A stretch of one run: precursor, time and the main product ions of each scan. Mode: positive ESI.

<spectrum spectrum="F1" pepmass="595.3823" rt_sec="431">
<peak_mz>123.0676 133.0845 134.0924 161.0939 177.1106 184.0720 262.0807 299.3342 301.1370 319.1775 319.2238 320.1718 325.2078 336.2789 450.3468 455.3663 456.3804 595.3836</peak_mz>
<rel>5 6 7 7 6 9 5 5 6 6 10 5 6 6 5 14 7 100</rel>
</spectrum>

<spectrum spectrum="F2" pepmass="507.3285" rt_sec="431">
<peak_mz>109.1028 129.1369 133.1044 173.1370 184.0750 235.1035 254.1315 293.2501 341.3076 342.3048 413.2954 418.3952 444.2766 461.2632 462.2689 463.2769 464.7705 507.3294</peak_mz>
<rel>5 5 5 4 6 4 5 5 5 8 5 5 5 13 11 6 6 100</rel>
</spectrum>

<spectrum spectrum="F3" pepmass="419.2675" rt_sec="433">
<peak_mz>95.0888 98.9791 109.1109 121.1103 131.1095 142.0611 149.0208 155.0090 163.0093 171.0400 181.0302 183.0767 198.9792 229.1937 259.1501 292.1748 293.1340 371.2700</peak_mz>
<rel>49 44 43 44 44 64 46 100 44 46 47 50 44 46 50 49 61 61</rel>
</spectrum>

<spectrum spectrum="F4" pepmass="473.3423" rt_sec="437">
<peak_mz>119.0820 130.0962 132.0992 142.9490 148.0564 160.1085 163.1133 184.0726 198.0604 240.0341 243.1724 259.1787 264.2795 318.0918 357.2283 362.2658 430.3109 473.3441</peak_mz>
<rel>12 11 11 13 11 11 10 30 11 12 10 11 12 12 11 12 11 100</rel>
</spectrum>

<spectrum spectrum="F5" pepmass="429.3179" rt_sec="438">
<peak_mz>98.9853 114.0897 121.0621 128.0950 132.1015 145.0853 162.9433 168.0786 174.1476 192.9640 203.0207 272.0140 297.2804 304.1983 324.3174 348.2119 355.2041 429.3164</peak_mz>
<rel>8 8 9 10 12 8 8 8 26 10 12 9 18 9 12 8 10 100</rel>
</spectrum>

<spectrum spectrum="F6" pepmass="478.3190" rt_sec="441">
<peak_mz>140.1463 173.1301 177.0056 184.0745 198.9593 198.9930 217.1929 310.3146 339.1603 341.3040 348.0299 359.2185 434.2596 434.3076 435.3315 449.2534 449.2976 478.3169</peak_mz>
<rel>4 7 4 4 5 4 5 4 4 5 4 5 4 4 5 4 4 100</rel>
</spectrum>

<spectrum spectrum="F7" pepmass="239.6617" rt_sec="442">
<peak_mz>113.0559 113.9651 119.0148 130.1597 131.0818 142.0876 146.0363 151.0882 161.0910 172.0658 173.1252 185.1266 196.0873 200.1951 203.1226 204.1140 218.1340 223.2049</peak_mz>
<rel>36 44 45 78 38 38 38 47 39 35 44 43 45 35 42 100 74 39</rel>
</spectrum>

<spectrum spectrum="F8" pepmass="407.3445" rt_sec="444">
<peak_mz>109.0965 135.1118 137.1250 138.0858 157.0124 184.0716 195.1452 218.1292 260.7885 264.2671 265.2734 329.8067 341.2478 375.3112 379.1685 385.1690 386.2896 405.2479</peak_mz>
<rel>13 11 13 12 12 100 12 12 12 41 39 15 12 12 12 15 11 12</rel>
</spectrum>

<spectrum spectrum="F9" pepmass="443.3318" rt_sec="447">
<peak_mz>112.1110 119.0885 132.0946 144.0850 162.9453 163.0117 178.1608 192.1818 264.2585 264.2827 306.7008 314.2141 327.1927 331.1516 338.2093 367.3674 412.3035 443.3296</peak_mz>
<rel>14 18 24 16 22 14 15 14 18 18 17 16 14 16 30 18 18 100</rel>
</spectrum>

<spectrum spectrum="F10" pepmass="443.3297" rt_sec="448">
<peak_mz>112.1077 121.0620 132.0305 165.0204 174.1424 184.0704 185.0778 197.0850 198.9599 252.1507 280.1925 323.2069 339.2231 371.3269 395.2166 425.3065 441.1954 443.3336</peak_mz>
<rel>15 14 15 14 16 21 15 16 15 14 16 15 18 14 15 25 15 100</rel>
</spectrum>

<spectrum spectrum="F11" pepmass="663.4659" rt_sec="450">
<peak_mz>102.0787 134.0922 178.1185 181.0596 184.0724 195.1274 224.8899 264.2635 271.3065 348.2864 394.2692 398.2780 407.2747 500.1373 522.5211 577.2914 660.2758 663.4650</peak_mz>
<rel>19 14 15 16 25 16 14 35 14 14 16 14 16 14 22 14 17 100</rel>
</spectrum>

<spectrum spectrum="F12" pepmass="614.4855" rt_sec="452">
<peak_mz>119.0866 133.0836 134.0900 177.1106 178.1149 179.1095 189.0914 207.0973 221.1335 264.2766 265.1580 270.3048 314.2109 319.2264 325.2100 332.2259 371.2203 415.2489</peak_mz>
<rel>19 100 13 14 10 18 12 11 11 18 15 12 11 11 11 13 18 24</rel>
</spectrum>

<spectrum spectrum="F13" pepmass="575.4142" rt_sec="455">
<peak_mz>95.0851 178.1143 199.1423 207.9947 252.1453 258.2714 270.3157 275.1353 286.3107 303.1886 322.2260 322.2546 349.2933 351.1870 365.3003 414.3026 573.2303 575.4141</peak_mz>
<rel>4 4 5 5 5 4 5 5 5 5 4 5 5 5 4 4 4 100</rel>
</spectrum>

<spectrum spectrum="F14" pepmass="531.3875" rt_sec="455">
<peak_mz>104.1115 120.0869 134.9849 145.0535 244.0792 263.1278 279.1762 286.3096 301.1463 302.1407 313.1025 328.2239 350.2637 398.1718 419.3068 429.9412 478.3291 531.3868</peak_mz>
<rel>5 5 5 4 4 5 4 7 5 4 5 6 4 5 5 6 4 100</rel>
</spectrum>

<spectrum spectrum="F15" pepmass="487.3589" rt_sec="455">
<peak_mz>104.9895 121.0624 134.8625 145.1014 201.0856 202.0282 216.0292 259.1539 286.2928 289.2064 303.2197 319.1786 343.1456 397.1649 421.7937 471.4461 485.1323 487.3599</peak_mz>
<rel>6 7 7 10 7 6 8 7 7 7 7 7 7 8 7 9 7 100</rel>
</spectrum>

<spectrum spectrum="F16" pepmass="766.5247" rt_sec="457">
<peak_mz>132.1015 168.0739 184.0704 185.0724 186.0752 270.3223 467.3714 467.8572 495.5606 507.4131 508.3937 589.4806 590.4783 607.4820 624.5243 626.5081 709.5256 762.5938</peak_mz>
<rel>9 6 100 15 22 8 12 7 8 9 14 13 7 8 9 8 7 8</rel>
</spectrum>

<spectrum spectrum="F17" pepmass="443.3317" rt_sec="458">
<peak_mz>123.1137 129.1367 149.0427 159.0163 203.1426 213.0674 218.1230 249.1454 260.0214 296.2976 297.2764 339.2165 340.3481 367.3694 378.3439 406.4247 439.7901 443.3310</peak_mz>
<rel>5 4 4 4 4 5 4 4 4 4 4 8 4 4 5 4 4 100</rel>
</spectrum>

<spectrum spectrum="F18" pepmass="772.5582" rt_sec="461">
<peak_mz>111.0778 184.0708 185.0760 204.0886 209.1162 264.2603 341.3070 344.3058 375.0949 421.2172 469.0309 471.1645 603.4995 631.5624 632.6222 739.4662 756.5730 772.5560</peak_mz>
<rel>9 100 25 15 11 10 10 9 8 12 9 8 10 8 9 9 9 8</rel>
</spectrum>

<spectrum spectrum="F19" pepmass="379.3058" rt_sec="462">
<peak_mz>126.0848 197.1466 206.1227 233.1592 258.0822 264.2751 265.1367 283.1220 295.1999 313.1931 321.2374 333.2393 333.2845 335.1817 337.1901 359.1868 377.2812 379.3064</peak_mz>
<rel>10 10 11 13 11 10 10 13 12 10 10 10 10 10 10 13 18 100</rel>
</spectrum>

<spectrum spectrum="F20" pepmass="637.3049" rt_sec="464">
<peak_mz>184.0732 189.1612 252.2678 286.3164 337.0168 337.0880 352.2523 367.3387 393.0882 415.1232 426.0042 525.1779 526.1837 527.1665 581.2443 582.2448 583.2452 637.3101</peak_mz>
<rel>7 6 8 9 11 6 6 6 8 6 6 29 14 7 100 38 9 30</rel>
</spectrum>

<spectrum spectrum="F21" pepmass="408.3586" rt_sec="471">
<peak_mz>109.0944 135.1140 137.0108 163.1491 184.0723 195.1198 227.1100 237.9987 264.2653 265.2600 266.2745 289.2127 303.7042 331.2128 341.2475 360.2864 366.3035 368.4068</peak_mz>
<rel>11 11 14 14 100 13 12 12 61 10 14 10 10 11 11 16 11 11</rel>
</spectrum>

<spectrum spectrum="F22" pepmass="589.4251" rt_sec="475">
<peak_mz>112.1110 133.0866 177.1144 247.1725 257.1508 258.2762 259.0287 286.3117 287.3022 289.0132 305.2422 308.2245 373.3069 414.7956 425.3196 495.0747 586.1909 589.4265</peak_mz>
<rel>9 10 8 8 11 9 8 11 8 9 9 9 9 13 10 12 8 100</rel>
</spectrum>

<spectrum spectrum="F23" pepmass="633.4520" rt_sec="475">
<peak_mz>133.0676 133.0836 151.1015 184.0661 194.1493 264.2701 279.2189 286.3127 301.1396 345.2546 386.3047 414.2897 449.1700 525.1815 581.2448 582.2459 585.3056 633.4548</peak_mz>
<rel>11 16 20 20 18 11 12 11 15 12 12 14 12 29 100 17 12 70</rel>
</spectrum>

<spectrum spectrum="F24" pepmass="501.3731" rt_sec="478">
<peak_mz>111.0819 130.0962 155.0033 205.1620 214.0259 218.0934 256.2554 273.2646 287.3072 313.1684 339.2211 341.3314 347.1369 379.2915 461.2659 462.0519 499.3858 501.3771</peak_mz>
<rel>8 6 5 6 5 8 5 5 6 5 11 5 6 6 6 5 5 100</rel>
</spectrum>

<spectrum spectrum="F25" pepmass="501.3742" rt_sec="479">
<peak_mz>143.0230 184.0695 233.2476 264.2703 265.1306 281.0657 296.1712 297.2293 301.1287 345.2954 385.2682 418.8302 431.2566 457.3046 461.2540 499.1957 499.2890 501.3741</peak_mz>
<rel>4 4 5 6 4 4 4 4 4 6 4 7 6 4 4 4 4 100</rel>
</spectrum>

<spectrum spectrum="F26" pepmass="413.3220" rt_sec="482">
<peak_mz>95.0907 125.0001 133.0766 137.0945 177.1249 181.0140 184.0723 184.9941 251.0883 264.2614 295.1979 322.2323 325.1796 333.2338 339.2213 355.0038 357.2290 413.3237</peak_mz>
<rel>10 16 10 9 10 9 11 10 10 14 10 11 9 9 12 10 9 100</rel>
</spectrum>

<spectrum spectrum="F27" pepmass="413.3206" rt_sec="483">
<peak_mz>109.1025 119.0799 124.9956 147.1146 149.0110 184.0674 194.9837 259.0540 261.1508 262.1509 264.2772 273.1858 317.1813 326.3348 331.1974 337.1946 395.3038 413.3221</peak_mz>
<rel>7 9 8 8 7 23 9 9 8 8 11 8 7 7 7 11 7 100</rel>
</spectrum>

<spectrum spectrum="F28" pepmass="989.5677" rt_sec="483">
<peak_mz>204.0814 231.1328 321.3158 349.2291 350.2750 352.2560 353.2627 354.2637 357.1720 458.3205 459.2658 562.3196 578.2420 659.2866 660.2908 661.2979 728.5540 844.6810</peak_mz>
<rel>14 8 8 7 7 7 20 8 12 9 7 8 7 100 35 19 18 7</rel>
</spectrum>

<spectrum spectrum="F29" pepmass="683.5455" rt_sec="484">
<peak_mz>138.0531 168.0684 184.0729 249.1176 301.1634 341.3140 351.2414 351.2666 353.2651 354.2684 354.3226 355.2723 429.2570 445.8231 669.3305 669.3616</peak_mz>
<rel>4 3 7 6 3 3 7 10 100 21 4 8 3 3 3 3</rel>
</spectrum>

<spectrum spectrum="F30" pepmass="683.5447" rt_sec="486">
<peak_mz>129.0939 153.1136 164.9289 180.1115 186.0715 297.2603 307.1996 351.2487 352.2381 353.2641 354.2706 356.3730 379.3156 390.8391 496.3928 506.3279 581.2282 669.3263</peak_mz>
<rel>12 11 14 15 11 11 11 18 12 100 18 13 12 12 11 11 12 13</rel>
</spectrum>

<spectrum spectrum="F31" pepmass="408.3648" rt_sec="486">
<peak_mz>114.0666 128.1420 133.0792 137.1366 149.0283 184.0697 184.1006 185.0765 189.1655 195.1168 223.2084 224.1717 264.2663 265.2732 266.2766 324.2488 386.7780 391.3581</peak_mz>
<rel>11 11 8 9 9 100 10 13 8 11 9 9 60 11 8 10 11 9</rel>
</spectrum>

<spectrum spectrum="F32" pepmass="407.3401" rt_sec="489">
<peak_mz>124.9979 133.0835 153.0125 167.0981 184.0699 185.0653 194.1214 264.2646 265.1464 265.2744 271.0608 295.1863 298.1962 313.1947 320.1979 350.2851 353.1895 407.3408</peak_mz>
<rel>13 8 9 10 80 23 9 39 8 14 11 10 9 8 9 10 9 100</rel>
</spectrum>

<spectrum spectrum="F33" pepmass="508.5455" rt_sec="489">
<peak_mz>104.1051 133.0812 151.0833 184.0740 196.2071 252.1447 258.2829 303.2986 308.0777 337.1975 362.3568 369.3227 371.3120 373.2221 379.2917 403.1767 451.3336 508.5443</peak_mz>
<rel>14 12 12 12 16 14 12 11 11 12 11 15 14 12 12 13 11 100</rel>
</spectrum>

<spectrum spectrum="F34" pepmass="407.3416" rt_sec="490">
<peak_mz>111.1114 122.0529 125.0001 133.1042 139.1083 153.1085 156.0696 175.0674 184.0704 185.0742 186.0747 192.1325 255.9981 264.2624 265.2725 341.1666 351.1901 407.3381</peak_mz>
<rel>7 7 16 9 9 7 9 9 51 7 12 7 7 27 9 8 8 100</rel>
</spectrum>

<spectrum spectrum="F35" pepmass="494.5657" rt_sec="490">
<peak_mz>114.0941 120.0538 136.9224 177.1145 180.9581 184.0707 185.0754 188.0296 236.1163 242.2863 254.2833 276.1910 325.1978 327.2228 377.2428 450.2830 478.4509 494.5639</peak_mz>
<rel>8 6 8 7 6 10 8 8 6 6 6 6 7 7 6 7 8 100</rel>
</spectrum>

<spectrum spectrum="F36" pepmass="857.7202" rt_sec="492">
<peak_mz>124.9987 133.0858 136.0722 184.0704 185.0718 186.0798 216.9282 217.0993 221.0805 222.1163 233.1987 328.3743 366.1318 384.1739 420.1650 617.6610 682.6528 719.5034</peak_mz>
<rel>7 5 6 100 15 15 5 5 6 5 5 6 5 5 5 6 5 7</rel>
</spectrum>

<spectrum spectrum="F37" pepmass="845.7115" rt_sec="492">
<peak_mz>126.0465 144.0636 149.1373 184.0709 185.0760 204.0838 208.0997 209.1132 264.2667 277.1430 291.1087 336.2199 366.1312 406.3002 531.2609 656.6057 659.2864 799.5640</peak_mz>
<rel>4 4 4 100 11 10 4 11 4 4 4 5 4 4 4 4 5 4</rel>
</spectrum>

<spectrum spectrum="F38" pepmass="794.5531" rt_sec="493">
<peak_mz>184.0715 186.0689 199.1444 204.0861 257.9414 496.3774 496.4134 508.5428 535.4344 536.4470 537.4572 607.5931 651.5376 652.5374 653.5316 653.5640 655.5560 662.4608</peak_mz>
<rel>100 12 11 16 10 14 12 12 27 14 13 11 22 14 19 17 12 10</rel>
</spectrum>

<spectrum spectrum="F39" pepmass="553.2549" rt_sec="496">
<peak_mz>119.0837 120.0857 158.0879 179.0939 199.1535 209.1568 209.9396 228.2321 275.2473 285.1062 299.0695 362.2327 409.3685 419.1722 419.2018 420.1905 432.2896 553.2558</peak_mz>
<rel>15 11 5 6 7 8 5 6 6 6 5 5 7 11 14 8 6 100</rel>
</spectrum>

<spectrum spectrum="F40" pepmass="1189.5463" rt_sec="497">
<peak_mz>133.0628 275.0420 398.2181 441.1915 531.2707 532.0491 532.2808 533.3889 549.2905 553.2542 554.2603 555.2665 643.2965 662.4407 741.7485 782.5995 786.6088 837.8824</peak_mz>
<rel>5 6 5 5 16 6 7 5 6 100 35 9 7 5 6 6 5 5</rel>
</spectrum>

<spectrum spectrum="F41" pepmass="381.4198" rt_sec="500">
<peak_mz>125.0630 127.1054 180.1814 190.1654 198.9942 205.1830 213.2289 262.2552 268.3078 280.3040 296.1552 303.1928 313.2123 315.2139 326.2647 330.9930 364.2798 381.4160</peak_mz>
<rel>11 12 13 9 10 9 30 11 12 11 10 10 13 10 10 11 11 100</rel>
</spectrum>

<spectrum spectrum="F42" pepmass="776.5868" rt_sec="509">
<peak_mz>125.0081 140.0642 146.9806 177.1144 179.1042 184.0714 185.0739 186.0694 187.0876 204.0858 479.2982 595.4684 597.4830 633.5941 719.5070 721.4879 753.5560 774.6176</peak_mz>
<rel>4 6 12 4 4 100 17 5 4 6 4 6 5 6 4 7 4 4</rel>
</spectrum>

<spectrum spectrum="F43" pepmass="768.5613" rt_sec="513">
<peak_mz>146.9808 163.0629 164.0092 184.0707 185.0766 204.0869 221.1788 249.2056 250.1780 250.2169 341.2954 520.5126 613.0069 619.4172 623.5048 625.6223 627.5225 629.4728</peak_mz>
<rel>14 9 21 100 9 9 14 9 18 9 12 12 10 9 26 9 23 10</rel>
</spectrum>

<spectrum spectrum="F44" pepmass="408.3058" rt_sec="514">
<peak_mz>122.0571 127.0061 150.0849 151.0930 163.0168 163.1463 164.1030 178.1187 184.0697 192.1291 206.1463 250.1759 251.1795 264.2650 265.2710 283.2515 365.3485 389.2167</peak_mz>
<rel>21 13 21 25 14 14 20 25 100 47 21 76 19 57 16 15 19 19</rel>
</spectrum>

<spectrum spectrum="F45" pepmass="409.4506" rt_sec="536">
<peak_mz>105.0669 124.9944 125.0692 158.9639 166.0619 182.9936 184.0718 185.0726 213.2273 241.1929 241.2657 264.2655 264.3027 279.2889 317.2102 363.2435 368.3956 409.4492</peak_mz>
<rel>5 8 6 5 5 7 44 7 12 5 7 31 5 6 5 5 5 100</rel>
</spectrum>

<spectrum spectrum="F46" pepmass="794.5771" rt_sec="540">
<peak_mz>184.0723 185.0708 227.1993 393.3309 497.3589 508.5422 509.5381 510.5550 605.5425 651.5297 653.5508 737.5389 741.5485 790.5726 790.6255 791.5340 792.5488 792.5847</peak_mz>
<rel>100 16 14 13 13 54 20 16 14 15 20 13 14 16 14 17 27 28</rel>
</spectrum>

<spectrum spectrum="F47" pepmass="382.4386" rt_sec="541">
<peak_mz>95.0852 99.0846 111.0404 123.1185 151.1523 177.1625 187.2213 188.1418 204.2043 213.0680 234.1263 249.1430 263.2667 270.3149 296.3292 322.3568 341.1564 382.4380</peak_mz>
<rel>14 16 16 11 14 12 14 16 14 19 11 11 12 13 12 21 11 100</rel>
</spectrum>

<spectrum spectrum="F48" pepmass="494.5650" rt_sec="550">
<peak_mz>140.0642 163.1440 191.1390 206.0602 215.0598 240.2612 242.2790 268.3024 271.3099 286.3057 317.0860 322.3147 363.2002 373.3048 422.3933 433.3205 492.3111 494.5637</peak_mz>
<rel>2 2 2 2 2 2 2 2 2 2 2 2 2 2 2 6 2 100</rel>
</spectrum>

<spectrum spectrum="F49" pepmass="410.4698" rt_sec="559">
<peak_mz>107.0876 109.0990 125.0003 127.1095 132.0994 133.0975 184.0737 186.0764 214.2572 224.2342 243.1264 255.2895 264.2660 265.2764 301.1364 369.3883 408.7570 410.4679</peak_mz>
<rel>8 13 19 13 8 8 37 8 9 9 11 8 36 8 7 8 9 100</rel>
</spectrum>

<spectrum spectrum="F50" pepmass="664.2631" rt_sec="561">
<peak_mz>190.1072 239.0889 239.1780 257.2403 263.2759 403.2812 495.2809 509.1896 523.5009 565.2402 621.3072 622.3206 623.3264 646.2865 661.2661 661.6393 662.5564 662.6326</peak_mz>
<rel>17 14 18 16 14 14 17 23 24 46 100 20 26 14 15 17 13 17</rel>
</spectrum>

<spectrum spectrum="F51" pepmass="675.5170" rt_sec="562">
<peak_mz>149.0209 167.0303 215.1401 266.2551 271.2020 286.3088 287.3112 321.2319 321.3168 335.1704 338.3379 453.1395 509.1863 510.1887 565.2473 566.2563 621.2994 675.5178</peak_mz>
<rel>44 32 18 14 33 23 16 20 22 26 14 15 41 17 33 14 25 100</rel>
</spectrum>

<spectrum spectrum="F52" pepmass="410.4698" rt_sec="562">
<peak_mz>109.0999 110.1079 124.0841 125.0008 125.0737 147.1149 151.1520 184.0719 185.0755 186.2186 189.0091 214.2513 264.2672 298.2139 301.1394 320.2625 377.3396 410.4680</peak_mz>
<rel>15 7 7 7 6 7 7 16 12 9 11 6 10 6 7 7 8 100</rel>
</spectrum>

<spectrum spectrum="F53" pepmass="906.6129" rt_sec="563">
<peak_mz>113.1344 184.0713 258.2809 271.2055 284.2960 286.3093 287.3123 288.2537 335.1689 509.1867 510.1909 565.2477 566.2616 621.3106 622.3109 623.3155 903.7049 906.6060</peak_mz>
<rel>6 20 5 7 6 28 7 5 14 10 9 19 10 100 33 8 6 8</rel>
</spectrum>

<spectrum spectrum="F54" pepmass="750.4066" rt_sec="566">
<peak_mz>184.0707 185.0736 413.2609 606.5551 607.5542 666.4791 709.3783 710.3794 711.3798 712.3854 748.6236</peak_mz>
<rel>100 9 4 6 3 4 36 13 14 5 5</rel>
</spectrum>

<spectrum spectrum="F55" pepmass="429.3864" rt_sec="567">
<peak_mz>109.0994 119.0820 123.1093 138.0598 142.0261 147.1195 167.1008 185.0564 190.0960 233.0470 242.9928 261.1928 279.1125 300.3355 312.3320 349.1774 372.2513 429.3837</peak_mz>
<rel>20 14 12 14 15 17 13 12 14 12 14 11 13 17 13 14 12 100</rel>
</spectrum>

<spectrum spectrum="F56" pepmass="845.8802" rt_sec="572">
<peak_mz>184.0358 184.0708 185.0761 208.1373 295.1696 335.2623 338.3412 365.3264 410.4684 452.3842 463.3056 508.5432 509.3325 509.5444 510.5577 511.5580 787.5936 788.6747</peak_mz>
<rel>4 80 7 4 4 4 4 4 4 4 4 100 4 43 24 9 3 3</rel>
</spectrum>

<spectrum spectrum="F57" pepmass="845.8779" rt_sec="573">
<peak_mz>125.0025 184.0717 184.2030 185.0741 186.0792 338.3326 410.4686 460.3757 508.5439 509.5452 510.5590 666.6288 726.5679 784.5709 840.5100</peak_mz>
<rel>6 100 4 10 3 6 4 4 39 12 7 3 3 4 4</rel>
</spectrum>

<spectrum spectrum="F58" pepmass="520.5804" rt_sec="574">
<peak_mz>95.0850 109.0985 195.2145 197.2223 235.1612 270.3130 282.3203 319.2954 364.2898 392.3692 401.3351 436.7938 459.3427 460.3961 461.3564 462.3579 477.3736 520.5797</peak_mz>
<rel>16 16 18 17 19 37 17 25 19 17 26 19 36 19 24 47 21 100</rel>
</spectrum>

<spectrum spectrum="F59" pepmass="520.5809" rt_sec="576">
<peak_mz>120.0910 133.1021 149.0211 184.0791 219.1551 268.2880 270.3078 293.1753 331.3393 378.3407 398.4256 406.2892 447.2682 459.3674 459.4160 461.3579 504.1966 520.5784</peak_mz>
<rel>18 17 17 16 17 19 23 15 15 16 16 18 15 14 15 31 22 100</rel>
</spectrum>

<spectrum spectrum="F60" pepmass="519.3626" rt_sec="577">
<peak_mz>94.0470 109.1007 111.0445 149.0260 184.0764 187.1504 191.1806 280.2934 370.3558 459.3498 460.3470 461.3592 462.3652 473.2953 473.3689 500.4985 517.3200 519.3664</peak_mz>
<rel>40 34 36 37 46 43 37 36 34 48 38 70 34 32 47 36 49 100</rel>
</spectrum>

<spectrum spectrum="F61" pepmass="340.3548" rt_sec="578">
<peak_mz>91.0559 97.1008 98.9854 105.0708 107.0868 111.0778 121.1027 175.0725 184.0752 187.1173 221.1131 264.2627 284.2910 296.1527 297.0919 300.3319 320.2655 340.3550</peak_mz>
<rel>8 7 8 8 8 6 10 7 7 8 7 6 8 8 7 7 7 100</rel>
</spectrum>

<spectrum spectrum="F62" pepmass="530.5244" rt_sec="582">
<peak_mz>126.1362 132.1006 137.0968 165.1636 179.0296 207.1658 241.9989 282.3098 283.2641 287.3424 290.2579 331.1142 352.3512 396.2253 411.4213 528.4399 528.5403 530.5226</peak_mz>
<rel>15 28 16 14 15 14 14 15 24 15 18 14 22 16 18 15 24 100</rel>
</spectrum>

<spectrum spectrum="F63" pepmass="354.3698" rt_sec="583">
<peak_mz>100.0801 102.0901 104.1071 109.1025 124.9984 130.1211 153.1207 184.0712 200.1980 256.2595 264.2668 264.3035 265.2684 266.2806 269.2930 284.2907 285.2896 354.3699</peak_mz>
<rel>13 8 11 8 33 8 8 100 9 14 53 10 33 8 7 32 17 56</rel>
</spectrum>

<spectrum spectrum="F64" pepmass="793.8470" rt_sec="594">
<peak_mz>120.9626 159.1219 164.0054 184.0713 185.0733 508.5445 508.7466 509.5486 510.5538 522.5945 605.5500 606.5513 649.5179 725.5490 747.4914 790.5359 790.6202 791.5369</peak_mz>
<rel>9 6 23 67 15 100 6 32 7 8 16 13 14 9 11 12 7 7</rel>
</spectrum>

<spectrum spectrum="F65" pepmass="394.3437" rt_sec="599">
<peak_mz>98.1013 109.1067 134.0932 134.1175 144.1352 184.0721 186.2170 217.2254 221.0422 229.2284 265.2696 270.2825 307.1643 323.2492 349.3594 392.1956 392.3334 394.3451</peak_mz>
<rel>7 7 6 5 11 11 27 6 5 7 6 6 5 5 6 5 5 100</rel>
</spectrum>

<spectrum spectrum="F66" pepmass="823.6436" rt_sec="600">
<peak_mz>152.0869 162.9535 168.1122 184.0703 186.0746 291.1902 291.2285 303.7628 388.3899 497.2827 508.5304 522.6014 524.2783 550.4984 750.5637 754.5315 763.5092 781.5774</peak_mz>
<rel>16 17 16 100 30 26 19 19 17 18 23 27 16 16 26 17 27 18</rel>
</spectrum>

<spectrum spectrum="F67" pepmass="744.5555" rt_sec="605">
<peak_mz>164.0072 184.0721 265.2476 266.2553 559.5385 577.5192 578.5222 601.5173 602.5188 603.5341 604.5308 605.5471 606.5552 698.4797 740.5370 741.6266 741.6967 742.8149</peak_mz>
<rel>31 100 11 15 11 13 11 51 11 59 23 41 22 10 13 11 13 10</rel>
</spectrum>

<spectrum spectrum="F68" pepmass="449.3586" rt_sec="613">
<peak_mz>140.0479 149.0187 155.0284 171.1391 181.1054 183.1040 196.0377 227.1342 282.3172 337.1508 387.3531 401.3039 402.3756 403.2055 403.3293 429.2405 447.2882 447.3834</peak_mz>
<rel>79 69 68 79 69 84 83 71 73 68 73 79 72 96 84 84 71 100</rel>
</spectrum>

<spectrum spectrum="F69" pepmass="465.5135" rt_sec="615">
<peak_mz>112.1196 113.0984 121.0602 125.0537 138.0320 163.1467 170.9987 203.1826 228.2230 240.2800 242.2884 243.2974 247.8516 280.2999 301.2876 414.3873 431.3972 465.5178</peak_mz>
<rel>10 10 9 12 9 9 9 10 9 12 14 9 12 9 9 12 9 100</rel>
</spectrum>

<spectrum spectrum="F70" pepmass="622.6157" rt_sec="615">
<peak_mz>125.1338 134.0671 137.1366 216.9329 221.1490 235.1279 252.2643 252.3157 253.2699 264.2659 265.2700 266.2737 282.2758 283.2768 501.4372 508.5445 619.6112 620.4575</peak_mz>
<rel>7 8 7 9 8 8 13 8 12 100 25 11 24 10 10 13 8 9</rel>
</spectrum>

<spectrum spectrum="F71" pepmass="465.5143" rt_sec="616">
<peak_mz>97.1058 98.0582 125.1338 165.0874 177.0883 183.1309 214.2505 249.2181 268.3029 332.2917 404.3881 408.9784 409.4087 417.2941 420.3372 448.4505 463.3697 465.5139</peak_mz>
<rel>9 10 11 10 10 11 9 11 9 9 10 9 13 10 10 9 16 100</rel>
</spectrum>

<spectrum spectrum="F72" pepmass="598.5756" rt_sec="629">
<peak_mz>122.0881 215.1765 264.2678 267.1250 282.3102 283.3165 284.2877 286.3125 311.2911 311.3457 312.2973 480.5151 482.5305 492.5492 554.5034 578.5917 596.6116 598.5726</peak_mz>
<rel>12 7 7 8 11 12 13 11 100 7 38 20 11 8 7 12 9 31</rel>
</spectrum>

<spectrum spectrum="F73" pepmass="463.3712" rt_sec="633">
<peak_mz>109.1004 111.0463 159.0763 191.1855 201.1695 207.0313 214.2499 240.2763 252.0751 254.2798 297.3195 310.3078 313.2106 417.3005 460.3783 460.4934 461.3524 461.4113</peak_mz>
<rel>66 69 76 64 65 67 62 82 66 65 67 65 63 69 68 81 100 63</rel>
</spectrum>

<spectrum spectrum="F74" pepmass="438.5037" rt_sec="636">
<peak_mz>107.0882 121.1045 123.1167 134.0171 144.0789 163.1475 177.1605 186.2168 215.2565 279.2471 288.1638 291.1479 352.3480 371.2110 394.3980 421.2036 436.1649 438.5026</peak_mz>
<rel>8 8 16 7 8 9 7 11 10 7 9 7 7 7 8 8 9 100</rel>
</spectrum>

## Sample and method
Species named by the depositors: Homo sapiens
Acquired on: maXis
Dose: pH 7.5
Dataset: WinCF pH Experiment Dec 2015
Repository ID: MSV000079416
